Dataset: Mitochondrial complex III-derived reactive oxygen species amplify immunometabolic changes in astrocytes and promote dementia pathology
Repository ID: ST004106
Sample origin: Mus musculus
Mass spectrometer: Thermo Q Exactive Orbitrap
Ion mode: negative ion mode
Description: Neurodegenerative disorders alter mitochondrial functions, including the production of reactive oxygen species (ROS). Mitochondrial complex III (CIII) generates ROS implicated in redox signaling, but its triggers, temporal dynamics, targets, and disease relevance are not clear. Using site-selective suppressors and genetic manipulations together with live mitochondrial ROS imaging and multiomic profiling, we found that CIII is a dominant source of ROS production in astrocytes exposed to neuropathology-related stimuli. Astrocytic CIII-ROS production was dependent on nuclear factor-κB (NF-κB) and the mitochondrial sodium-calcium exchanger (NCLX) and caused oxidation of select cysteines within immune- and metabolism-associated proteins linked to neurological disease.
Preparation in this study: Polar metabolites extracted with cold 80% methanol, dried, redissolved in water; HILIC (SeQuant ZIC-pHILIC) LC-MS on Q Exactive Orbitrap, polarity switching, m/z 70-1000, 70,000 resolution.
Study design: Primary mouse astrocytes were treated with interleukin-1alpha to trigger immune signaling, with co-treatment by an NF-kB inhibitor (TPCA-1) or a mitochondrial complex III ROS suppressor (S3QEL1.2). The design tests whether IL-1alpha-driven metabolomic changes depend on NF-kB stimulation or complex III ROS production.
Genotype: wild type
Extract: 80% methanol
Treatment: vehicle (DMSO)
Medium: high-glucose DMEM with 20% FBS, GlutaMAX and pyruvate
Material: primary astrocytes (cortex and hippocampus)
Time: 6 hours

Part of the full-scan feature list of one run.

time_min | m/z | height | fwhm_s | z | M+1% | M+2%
8.40 | 169.087 | 2.8e4 | 46 | - | - | -
8.42 | 122.025 | 3.2e5 | 86 | - | - | -
8.42 | 176.981 | 2.2e5 | 383 | - | - | -
8.42 | 187.038 | 6.2e4 | 16 | - | - | -
8.42 | 152.002 | 6.0e4 | 15 | - | - | -
8.42 | 128.030 | 4.2e4 | 4 | - | - | -
8.42 | 540.090 | 3.0e4 | 16 | - | - | -
8.44 | 75.009 | 3.0e5 | 47 | - | - | -
8.44 | 201.016 | 1.3e5 | 92 | - | - | -
8.46 | 176.056 | 3.4e4 | 16 | - | - | -
8.46 | 267.096 | 3.3e4 | 9 | - | - | -
8.48 | 211.082 | 9.2e4 | 15 | - | - | -
8.48 | 185.994 | 5.9e4 | 16 | - | - | -
8.48 | 150.017 | 5.6e4 | 15 | - | - | -
8.48 | 352.037 | 4.4e4 | 12 | - | - | -
8.48 | 227.961 | 3.1e4 | 11 | - | - | -
8.50 | 213.013 | 4.0e5 | 12 | 1 | 6 | -
8.50 | 210.038 | 3.6e5 | 19 | - | - | -
8.50 | 270.047 | 3.5e5 | 15 | 1 | 15 | 14
8.50 | 204.000 | 2.8e5 | 25 | 1 | 13 | 15
8.50 | 352.050 | 1.2e5 | 15 | 1 | 23 | 16
8.50 | 412.058 | 9.7e4 | 12 | 1 | 33 | 27
8.50 | 346.011 | 9.6e4 | 21 | - | - | -
8.50 | 279.060 | 6.5e4 | 12 | - | - | -
8.50 | 292.029 | 5.8e4 | 15 | - | - | -
8.50 | 152.064 | 5.4e4 | 16 | - | - | -
8.50 | 273.021 | 3.6e4 | 12 | - | - | -
8.50 | 494.062 | 3.0e4 | 13 | - | - | -
8.50 | 206.974 | 2.8e4 | 16 | - | - | -
8.52 | 236.992 | 3.4e5 | 92 | - | - | -
8.52 | 487.045 | 7.3e4 | 24 | 1 | 39 | -
8.52 | 237.992 | 5.9e4 | 73 | - | - | -
8.52 | 434.053 | 3.4e4 | 14 | - | - | -
8.52 | 254.948 | 3.2e4 | 83 | - | - | -
8.52 | 348.008 | 3.0e4 | 20 | - | - | -
8.52 | 201.041 | 2.9e4 | 42 | - | - | -
8.55 | 214.022 | 2.4e5 | 15 | - | - | -
8.55 | 152.023 | 4.9e4 | 18 | - | - | -
8.55 | 368.006 | 4.1e4 | 26 | - | - | -
8.57 | 106.041 | 2.8e5 | 5 | - | - | -
8.57 | 236.004 | 1.3e5 | 14 | - | - | -
8.57 | 132.057 | 1.1e5 | 6 | - | - | -
8.57 | 133.052 | 5.3e4 | 9 | - | - | -
8.57 | 517.725 | 5.1e4 | 14 | 2 | 60 | -
8.57 | 136.051 | 4.8e4 | 8 | - | - | -
8.57 | 148.052 | 4.7e4 | 4 | - | - | -
8.57 | 428.014 | 4.3e4 | 17 | - | - | -
8.57 | 118.041 | 3.9e4 | 26 | - | - | -
8.57 | 347.013 | 2.8e4 | 27 | - | - | -
8.59 | 143.991 | 2.4e5 | 27 | - | - | -
8.59 | 485.048 | 1.5e5 | 24 | - | - | -
8.59 | 286.003 | 1.1e5 | 26 | - | - | -
8.59 | 318.993 | 4.1e4 | 98 | - | - | -
8.59 | 211.042 | 3.6e4 | 19 | - | - | -
8.59 | 359.014 | 2.9e4 | 25 | - | - | -
8.61 | 425.040 | 3.3e5 | 27 | 1 | 39 | 28
8.61 | 379.004 | 2.0e5 | 27 | 1 | 34 | 30
8.61 | 591.013 | 9.3e4 | 19 | - | - | -
8.61 | 301.026 | 7.9e4 | 87 | 1 | 30 | 43
8.61 | 651.021 | 4.4e4 | 20 | - | - | -
8.61 | 652.022 | 3.2e4 | 24 | - | - | -
8.61 | 461.007 | 2.9e4 | 29 | - | - | -
8.63 | 507.043 | 1.4e5 | 19 | - | - | -
8.63 | 486.050 | 8.3e4 | 21 | - | - | -
8.63 | 567.051 | 6.4e4 | 20 | 1 | 59 | 49
8.63 | 238.989 | 5.5e4 | 90 | - | - | -
8.63 | 593.011 | 5.2e4 | 19 | 1 | 35 | -
8.63 | 653.020 | 3.8e4 | 18 | 1 | 50 | -
8.63 | 673.016 | 3.1e4 | 16 | 1 | 61 | -
8.65 | 155.010 | 1.1e5 | 14 | - | - | -
8.65 | 531.004 | 3.3e4 | 16 | - | - | -
8.65 | 523.017 | 2.8e4 | 20 | - | - | -
8.67 | 592.014 | 5.3e4 | 16 | - | - | -
8.67 | 187.109 | 4.3e4 | 14 | - | - | -
8.67 | 509.040 | 3.6e4 | 22 | - | - | -
8.67 | 260.963 | 2.9e4 | 50 | - | - | -
8.69 | 195.906 | 5.0e4 | 17 | - | - | -
8.69 | 322.045 | 2.8e4 | 17 | - | - | -
8.69 | 172.994 | 2.8e4 | 12 | - | - | -
8.69 | 383.029 | 2.8e4 | 25 | - | - | -
8.71 | 127.001 | 3.2e5 | 19 | - | - | -
8.71 | 188.010 | 1.1e5 | 31 | - | - | -
8.71 | 329.021 | 7.6e4 | 15 | - | - | -
8.71 | 269.013 | 7.4e4 | 21 | - | - | -
8.71 | 235.953 | 5.7e4 | 34 | - | - | -
8.71 | 262.036 | 4.2e4 | 14 | - | - | -
8.73 | 194.906 | 2.9e5 | 20 | - | - | -
8.73 | 189.007 | 1.4e5 | 26 | - | - | -
8.75 | 180.033 | 2.3e5 | 22 | - | - | -
8.77 | 208.934 | 3.7e4 | 7 | - | - | -
8.80 | 146.082 | 1.6e5 | 13 | - | - | -
8.80 | 362.132 | 5.5e4 | 20 | - | - | -
8.80 | 150.056 | 2.8e4 | 58 | - | - | -
8.82 | 220.119 | 3.2e5 | 12 | 1 | 10 | -
8.82 | 140.986 | 4.8e4 | 22 | - | - | -
8.84 | 131.035 | 3.3e5 | 9 | - | - | -
8.86 | 92.975 | 2.0e5 | 267 | - | - | -
8.86 | 341.171 | 3.6e4 | 6 | - | - | -
8.86 | 253.018 | 3.1e4 | 23 | - | - | -
8.86 | 133.041 | 2.8e4 | 51 | - | - | -
